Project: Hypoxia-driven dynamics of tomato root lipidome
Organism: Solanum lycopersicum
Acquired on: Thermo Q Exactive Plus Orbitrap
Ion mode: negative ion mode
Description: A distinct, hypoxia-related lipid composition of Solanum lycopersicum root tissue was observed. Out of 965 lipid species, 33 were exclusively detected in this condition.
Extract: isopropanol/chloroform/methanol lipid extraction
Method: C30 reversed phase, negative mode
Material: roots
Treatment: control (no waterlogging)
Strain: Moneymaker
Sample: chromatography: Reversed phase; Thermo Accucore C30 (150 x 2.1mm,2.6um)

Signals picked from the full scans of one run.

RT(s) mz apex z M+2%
74 217.8650 1.3e5 - -
74 171.8596 1.2e5 - -
74 132.8989 1.2e5 - -
74 180.8916 9.3e4 - -
74 190.8586 8.9e4 - -
74 135.9012 7.9e4 - -
74 316.7628 7.7e4 - -
74 137.8906 7.4e4 - -
74 329.8458 7.2e4 - -
75 142.9278 6.8e5 - -
75 170.8323 2.9e5 - -
75 293.8697 2.4e5 - -
75 215.8680 2.4e5 - -
75 165.8934 1.7e5 - -
75 277.8747 1.6e5 1 32
75 173.8681 1.2e5 - -
75 293.2126 1.2e5 - -
75 144.9160 1.0e5 - -
75 115.9148 8.8e4 - -
75 322.7976 8.0e4 - -
75 132.8666 7.4e4 - -
77 131.9143 4.2e5 - -
77 100.9245 4.1e5 - -
77 295.8666 7.7e4 - -
77 144.8652 7.6e4 - -
83 131.9143 4.2e5 - -
83 101.9400 3.5e5 - -
83 241.9134 1.0e5 - -
83 287.9035 1.0e5 1 -
84 173.9252 6.3e5 - -
84 353.2004 9.3e4 - -
86 286.0515 9.3e4 - -
86 174.9254 7.5e4 - -
87 134.9205 1.2e5 - -
87 258.0568 7.5e4 - -
88 302.0463 5.3e5 1 -
88 257.0486 4.4e5 1 -
88 190.9275 2.9e5 - -
88 350.0463 1.9e5 - -
88 101.9227 1.8e5 - -
88 297.1530 1.2e5 - -
88 305.0485 8.9e4 - -
88 429.2312 7.5e4 - -
90 117.9177 4.0e5 - -
90 160.9172 3.7e5 - -
90 180.9725 1.2e5 - -
92 131.9143 5.4e5 - -
92 440.1925 5.1e5 - -
92 279.1801 1.1e5 - -
92 148.9378 9.2e4 - -
92 397.2264 8.3e4 - -
92 229.1805 7.7e4 - -
93 118.9228 6.5e5 - -
93 100.9245 5.0e5 - -
93 101.9399 3.4e5 - -
93 171.1016 2.9e5 - -
93 423.2752 2.2e5 1 -
93 473.2576 2.1e5 - -
93 147.9200 1.7e5 - -
93 113.0228 1.3e5 - -
93 144.9784 1.1e5 - -
93 469.2806 1.0e5 - -
93 217.1075 8.4e4 - -
93 151.9878 7.6e4 - -
93 116.9678 6.7e4 - -
95 325.1842 3.9e5 1 -
95 144.9161 1.1e5 - -
95 295.2278 8.3e4 - -
95 176.9123 6.7e4 - -
96 215.8454 7.2e4 - -
97 146.9222 2.3e5 - -
97 316.0619 2.3e5 - -
97 115.9150 1.1e5 - -
97 146.9375 8.8e4 - -
97 116.9311 6.8e4 - -
99 112.9788 9.0e4 - -
100 474.2623 3.8e5 1 -
100 190.9275 2.9e5 - -
100 271.0643 1.7e5 - -
100 134.9205 1.6e5 - -
100 112.9462 9.5e4 - -
100 113.0240 7.7e4 - -
101 117.9177 5.6e5 - -
101 114.9327 5.5e5 - -
101 130.9277 3.0e5 - -
101 517.2837 2.7e5 1 -
101 160.9727 2.5e5 - -
101 309.1742 1.7e5 1 -
101 112.9447 1.2e5 - -
101 112.9807 9.7e4 - -
103 233.1543 4.6e5 1 -
103 112.9799 9.6e4 - -
104 117.9349 5.9e5 - -
104 235.9257 2.6e5 - -
104 144.9165 1.3e5 - -
104 132.9146 8.3e4 - -
106 131.9143 5.9e5 - -
106 101.9399 4.0e5 - -
106 561.3101 2.7e5 - -
106 145.9255 2.4e5 - -
106 101.9227 1.9e5 - -
106 115.9152 1.4e5 - -
106 297.1707 1.4e5 1 -
106 351.0905 1.2e5 - -
107 100.9245 6.3e5 - -
107 101.9323 5.2e5 - -
107 221.1542 2.5e5 1 -
107 134.9205 1.6e5 - -
107 113.0227 1.3e5 - -
107 163.0238 1.2e5 - -
107 249.1494 7.1e4 - -
107 389.2699 7.0e4 - -
108 130.9277 2.8e5 - -
108 605.3364 2.3e5 1 -
108 146.9265 2.2e5 - -
108 196.9211 1.4e5 - -
108 291.1603 1.3e5 - -
108 115.9594 1.2e5 - -
108 160.9781 9.7e4 - -
108 293.2121 8.6e4 1 -
110 117.9237 1.6e5 - -
110 421.2266 1.5e5 1 -
110 102.9305 1.3e5 - -
110 353.2002 9.9e4 - -
110 128.9272 8.3e4 - -
111 649.3625 1.5e5 - -
111 194.9291 1.3e5 - -
114 187.9258 1.6e5 - -
114 146.9375 8.6e4 - -
118 171.9459 1.0e5 - -
119 100.9245 4.8e5 - -
119 144.9169 1.1e5 - -
119 112.9802 8.3e4 - -
123 526.3148 1.9e5 1 -
124 134.8935 5.2e5 - -
124 100.9245 5.1e5 - -
124 144.9164 1.1e5 - -
124 144.9166 1.1e5 - -
124 115.9151 1.0e5 - -
126 115.9158 8.6e4 - -
126 129.9351 7.7e4 - -
127 250.1447 2.1e5 1 -
127 174.9253 1.4e5 1 -
127 115.9602 9.5e4 - -
127 146.9374 8.0e4 - -
128 131.9143 4.5e5 - -
128 438.2625 2.0e5 1 -
129 144.8658 9.7e4 - -
129 146.9374 8.1e4 - -
130 163.8963 2.2e5 - -
131 113.0228 9.6e4 - -
133 293.1759 3.2e5 - -
134 165.8934 7.5e4 - -
135 134.8933 4.1e5 - -
135 117.9177 4.1e5 - -
135 171.9308 8.6e4 - -
135 371.8857 7.5e4 - -
136 257.9084 6.4e5 - -
136 571.2888 1.4e5 - -
136 383.1864 2.7e5 1 -
136 213.9181 2.4e5 - -
137 112.9801 7.0e4 - -
140 100.9245 5.0e5 - -
140 605.3364 1.7e5 - -
140 144.9173 1.1e5 - -
140 115.9157 1.1e5 - -
140 144.9793 8.5e4 - -
143 146.9222 2.2e5 - -
143 693.3891 1.1e5 - -
143 433.2359 7.0e4 - -
144 131.9143 4.0e5 - -
144 344.0932 1.6e5 - -
144 206.9721 1.1e5 - -
146 319.2312 4.8e5 1 5
146 113.0226 1.1e5 - -
146 737.4154 8.9e4 1 -
147 287.9035 9.6e4 - -
147 781.4411 6.7e4 - -
149 142.9278 6.6e5 - -
149 112.9801 8.8e4 - -
150 113.9248 5.3e5 - -
151 483.2727 1.6e5 1 -
151 341.8572 1.5e5 - -
151 339.1998 1.8e5 - -
151 144.9173 8.4e4 - -
153 241.9133 2.1e5 - -
153 115.9151 8.5e4 - -
153 146.9375 6.8e4 - -
154 131.9143 4.0e5 - -
154 113.0234 1.0e5 - -
157 142.9278 5.8e5 - -
157 112.9801 8.5e4 - -
158 113.0224 9.4e4 - -
159 585.3045 6.8e4 1 -
159 134.8936 2.0e5 - -
161 144.9784 8.2e4 - -
161 115.9595 7.6e4 - -
161 100.9245 4.0e5 - -
161 342.8549 2.0e5 - -
161 148.9177 1.6e5 - -
162 115.9155 7.6e4 - -
165 117.9349 4.3e5 - -
165 117.9177 3.7e5 - -
165 190.9274 2.5e5 - -
165 542.3368 1.1e5 - -
165 144.9164 1.0e5 - -
165 112.9803 8.8e4 - -
165 131.9143 4.2e5 - -
165 226.9780 2.0e5 1 -
168 113.9248 6.0e5 - -
169 118.9229 6.2e5 - -
169 117.9349 5.0e5 - -
169 130.9277 2.2e5 - -
169 112.9803 9.1e4 - -
171 116.9237 6.7e4 - -
172 130.9277 2.4e5 - -
173 113.0229 1.1e5 - -
173 144.9788 9.6e4 1 -
173 115.9597 8.9e4 1 -
173 566.3462 7.9e4 1 -
174 574.3936 3.4e5 1 -
176 572.3840 9.2e4 - -
177 497.2884 7.3e4 - -
178 444.1245 2.4e5 1 -
179 131.9143 4.3e5 - -
179 191.9188 1.0e5 - -
179 112.9803 8.1e4 - -
179 112.9458 7.9e4 - -
184 100.9245 4.5e5 - -
185 117.9177 4.2e5 - -
185 101.9400 3.4e5 - -
185 484.3316 1.6e5 - -
185 144.9165 1.3e5 - -
185 115.9150 1.1e5 - -
185 144.8658 9.2e4 - -
185 115.8783 9.0e4 - -
185 295.2278 7.0e4 - -
186 117.9349 5.2e5 - -
186 131.9143 4.8e5 - -
186 821.4178 1.4e5 - -
189 321.2105 5.6e5 1 6
189 148.9378 9.7e4 - -
189 115.9157 9.6e4 - -
190 191.9243 7.6e4 - -
191 266.1843 1.1e5 - -
194 554.3462 6.7e5 1 7
194 100.9245 4.7e5 - -
194 146.9375 8.3e4 - -
194 117.9349 5.7e5 - -
194 265.1809 5.6e5 - -
194 117.9177 3.9e5 - -
194 119.9229 1.1e5 - -
194 258.9084 9.1e4 - -
194 409.2361 7.8e4 - -
195 115.9151 1.0e5 - -
195 219.1639 7.2e4 - -
198 181.8885 7.2e4 - -
199 100.9245 4.8e5 - -
199 144.8659 9.6e4 - -
199 115.8790 9.0e4 - -
199 119.9306 8.4e4 - -
201 131.9144 4.6e5 - -
201 467.2972 1.6e5 - -
204 144.9793 9.0e4 - -
205 113.9248 6.7e5 - -
206 117.9177 4.2e5 - -
206 144.8657 9.9e4 - -
206 148.9379 8.4e4 - -
206 101.9323 3.4e5 - -
207 193.9305 6.7e4 - -
208 117.9177 3.8e5 - -
208 144.9163 1.2e5 - -
208 115.9152 1.0e5 - -
209 134.8934 6.2e5 - -
209 131.9143 4.5e5 - -
209 179.8914 2.1e5 - -
211 113.0228 9.0e4 - -
212 144.8670 9.0e4 - -
212 116.9237 7.4e4 - -
213 100.9245 5.0e5 - -
213 101.9227 1.4e5 - -
213 190.9204 3.7e5 - -
213 101.9400 3.5e5 - -
213 146.9221 2.3e5 - -
213 144.9163 1.2e5 - -
213 115.9150 1.1e5 - -
213 115.9588 9.1e4 - -
214 131.9143 5.2e5 - -
214 115.8789 1.0e5 - -
216 115.9158 9.2e4 - -
216 836.4369 7.0e4 - -
218 144.9789 1.0e5 1 -
218 115.9601 9.3e4 - -
218 113.0228 8.4e4 - -
219 117.9349 6.1e5 - -
219 143.9357 6.9e4 - -
220 835.4334 1.5e5 - -
220 117.9237 1.3e5 - -
220 117.9177 4.7e5 - -
220 146.9302 1.4e5 - -
220 144.9166 1.1e5 - -
220 115.8791 9.8e4 - -
224 113.9248 6.7e5 - -
224 117.9349 5.9e5 - -
225 117.9177 4.0e5 - -
225 101.9323 3.9e5 1 -
225 101.9227 1.4e5 - -
225 144.9169 1.1e5 - -
225 144.8660 1.1e5 - -
226 422.1403 2.0e5 1 -
226 121.0281 1.6e5 1 -
226 144.9779 1.0e5 1 -
226 113.0228 8.9e4 - -
227 117.9348 4.8e5 - -
230 113.9248 6.3e5 - -
230 131.9143 4.3e5 - -
232 271.2279 1.8e5 - -
233 100.9245 4.5e5 - -
234 113.9248 6.1e5 - -
234 131.9143 4.3e5 - -
234 115.9592 9.4e4 - -
234 113.0229 9.0e4 - -
235 134.8935 4.1e5 - -
235 117.9177 3.8e5 - -
236 130.9276 2.3e5 - -
236 115.9150 9.9e4 - -
236 134.8933 4.6e5 - -
236 115.9606 8.1e4 - -
236 144.9799 7.5e4 - -
237 144.9173 1.1e5 - -
240 737.3966 2.0e5 - -
240 144.9163 1.2e5 - -
240 148.9378 8.7e4 - -
243 117.9349 5.6e5 - -
243 100.9245 4.8e5 - -
243 738.4001 8.1e4 - -
246 327.1269 7.9e4 - -
246 372.1245 2.7e5 1 -
246 197.8558 7.8e4 - -
247 117.9177 4.0e5 - -
247 113.9875 2.1e5 - -
249 117.9349 5.9e5 - -
249 131.9143 4.7e5 - -
249 100.9245 4.6e5 - -
249 101.9399 3.2e5 - -
249 115.9603 8.6e4 - -
249 144.9795 8.4e4 - -
250 130.9277 2.4e5 - -
251 118.9313 6.7e4 - -
253 101.9323 3.2e5 - -
254 117.9177 4.3e5 - -
254 115.9151 1.2e5 - -
254 144.9792 1.0e5 - -
254 115.9158 8.8e4 - -
254 113.0228 8.3e4 - -
254 144.8671 7.9e4 - -
254 115.8800 7.6e4 - -
257 113.9248 6.7e5 - -
257 115.8785 9.7e4 - -
260 117.9177 4.2e5 - -
260 115.9591 1.0e5 - -
260 568.3618 8.5e4 - -
262 146.9221 1.9e5 - -
262 118.9313 7.7e4 - -
264 293.8697 1.3e5 - -
264 115.9154 1.0e5 - -
265 117.9177 4.3e5 - -
265 144.9164 1.1e5 - -
265 244.8485 9.4e4 - -
265 371.8857 9.3e4 1 -
266 115.9153 8.5e4 - -
267 101.9400 3.2e5 - -
267 144.9168 1.0e5 - -
268 480.3095 1.2e5 - -
269 113.0229 7.4e4 - -
270 144.9798 7.8e4 - -
271 115.9593 1.0e5 - -
271 144.9780 9.9e4 - -
271 113.0231 9.5e4 - -
272 101.9227 1.4e5 - -
273 113.9248 6.6e5 - -
273 134.8933 4.6e5 - -
273 144.9164 1.2e5 - -
273 115.9152 9.9e4 - -
276 117.9349 6.5e5 - -
276 131.9143 4.5e5 - -
276 117.9177 4.4e5 - -
276 134.8934 4.2e5 - -
276 130.9277 2.8e5 - -
276 115.8796 1.0e5 - -
276 144.8656 9.8e4 - -
278 117.9177 4.5e5 - -
278 144.9165 1.1e5 - -
278 115.9154 1.1e5 - -
278 144.9798 8.8e4 - -
278 163.9208 8.1e4 - -
278 112.9799 7.7e4 - -
279 117.9349 6.7e5 - -
279 115.8785 9.7e4 - -
279 112.9452 7.8e4 - -
